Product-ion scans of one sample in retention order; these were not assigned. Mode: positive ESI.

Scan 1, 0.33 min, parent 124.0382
(78.0342 27)
(80.0493 50)
(96.0436 52)
(111.0321 8)
(124.0385 100)

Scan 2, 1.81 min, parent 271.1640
(94.0631 5)
(98.0961 8)
(101.0585 7)
(108.0772 6)
(126.0911 10)
(136.0739 21)
(144.1050 6)
(154.0872 15)
(171.1100 15)
(271.1651 100)

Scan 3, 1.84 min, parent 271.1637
(94.0654 8)
(126.0852 5)
(136.0733 14)
(154.0842 13)
(171.1107 12)
(271.1651 100)

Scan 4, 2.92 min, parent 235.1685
(91.0536 5)
(105.0682 6)
(107.0845 6)
(116.0618 5)
(119.0835 13)
(124.9898 3)
(125.0140 100)
(128.0610 6)
(133.0643 4)
(133.0999 5)
(141.0108 8)
(144.0923 4)
(151.0296 8)
(152.0231 10)
(154.0774 4)
(163.0289 7)
(165.0106 9)
(165.0485 4)
(179.0629 11)
(189.0450 4)
(207.0536 4)
(220.0878 6)

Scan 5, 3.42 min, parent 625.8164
(187.1426 5)
(393.9690 4)
(413.9767 2)
(475.9972 3)
(477.9895 4)
(478.9883 3)
(540.0047 7)
(541.0084 7)
(558.0172 4)
(559.0190 4)
(622.0288 50)
(623.0316 100)
(624.0341 16)

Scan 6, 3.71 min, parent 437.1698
(70.0653 4)
(72.0801 7)
(110.0729 5)
(348.0829 6)
(349.0695 11)
(366.0928 4)
(378.0961 100)
(379.0993 23)
(420.1440 36)
(421.1491 6)
(437.1729 5)

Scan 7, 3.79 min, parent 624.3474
(393.9699 2)
(455.9871 2)
(475.9925 2)
(477.9894 4)
(540.0060 12)
(558.0159 4)
(622.0291 100)

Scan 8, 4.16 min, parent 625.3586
(393.9698 2)
(455.9872 2)
(475.9931 3)
(477.9886 4)
(540.0061 10)
(541.0076 2)
(558.0162 4)
(622.0287 100)
(623.0312 25)

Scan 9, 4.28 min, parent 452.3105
(110.0693 29)
(111.0761 2)
(112.0827 2)
(113.0929 2)
(156.0760 24)
(157.0777 4)
(406.3063 21)
(407.3097 8)
(408.3169 5)
(434.3062 2)
(452.3122 100)

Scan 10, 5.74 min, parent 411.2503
(411.2497 100)

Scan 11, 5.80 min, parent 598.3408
(161.1291 5)
(162.0540 90)
(163.0562 15)
(190.0490 68)
(191.0537 13)
(208.0585 100)
(209.0624 18)
(355.2616 58)
(356.2646 23)
(437.1940 7)
(465.2568 5)
(577.3394 26)
(578.3566 5)
(595.3560 9)

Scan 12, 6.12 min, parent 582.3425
(146.0583 97)
(147.0637 9)
(174.0545 63)
(175.0584 6)
(192.0652 100)
(193.0670 12)
(245.1507 6)
(247.1635 4)
(337.2584 4)
(355.2634 62)
(356.2646 15)
(558.0170 6)
(559.3093 5)

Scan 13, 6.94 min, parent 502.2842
(397.2382 5)
(398.2455 3)
(415.2520 29)
(416.2500 6)
(433.2611 69)
(434.2636 23)
(435.2690 3)
(451.2739 100)
(452.2751 33)
(453.2787 8)
(469.2841 6)

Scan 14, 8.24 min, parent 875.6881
(449.3394 100)
(450.3430 30)
(467.3494 93)
(468.3545 26)
(469.3592 4)

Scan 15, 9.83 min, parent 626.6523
(190.9003 10)
(291.9400 3)
(333.9503 3)
(351.9607 4)
(415.9745 3)
(416.9705 3)
(457.9895 3)
(477.0001 5)
(477.9891 7)
(478.9941 7)
(540.0104 5)
(541.0070 15)
(542.0080 13)
(559.0125 6)
(560.0200 6)
(622.0342 4)
(623.0322 100)
(624.0327 71)
(625.0358 8)

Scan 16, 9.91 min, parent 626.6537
(190.9030 16)
(331.9579 3)
(351.9606 4)
(393.9716 5)
(394.9695 6)
(414.9811 3)
(415.9801 4)
(476.9979 5)
(477.9910 5)
(540.0067 4)
(541.0045 10)
(542.0140 11)
(559.0162 7)
(560.0272 4)
(622.0288 5)
(623.0347 100)
(624.0345 84)
(625.0365 10)

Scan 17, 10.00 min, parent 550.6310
(298.3462 2)
(550.6287 100)

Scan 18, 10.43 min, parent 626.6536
(190.9030 12)
(331.9557 3)
(393.9629 2)
(394.9727 3)
(415.9733 2)
(455.9905 3)
(476.9993 3)
(477.9978 4)
(478.9935 6)
(540.0093 4)
(541.0106 13)
(542.0156 5)
(559.0209 4)
(622.0353 6)
(623.0323 100)
(624.0325 78)
(625.0370 9)

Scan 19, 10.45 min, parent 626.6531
(190.9012 8)
(245.9387 4)
(291.9358 3)
(311.9495 3)
(351.9654 3)
(391.9868 3)
(393.9694 6)
(394.9782 3)
(456.9898 4)
(475.9894 3)
(477.0041 3)
(477.9905 8)
(478.9909 7)
(540.0154 3)
(541.0076 14)
(542.0126 11)
(559.0153 6)
(560.0197 4)
(622.0219 3)
(623.0333 100)
(624.0323 73)
(625.0341 9)

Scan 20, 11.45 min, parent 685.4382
(90.9772 2)
(158.9661 2)
(190.9012 3)
(496.2706 2)
(685.4359 100)

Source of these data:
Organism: Mus musculus
MS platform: maXis
Study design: Untargeted LC-MS/MS metabolomics of mouse samples in a study of e-cigarette vapor exposure.
Extract: methanol
Method: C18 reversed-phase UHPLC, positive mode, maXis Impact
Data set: SEED - - E-cig
Keywords: E-cig vapor, mouse, untargeted, metabolome
Repository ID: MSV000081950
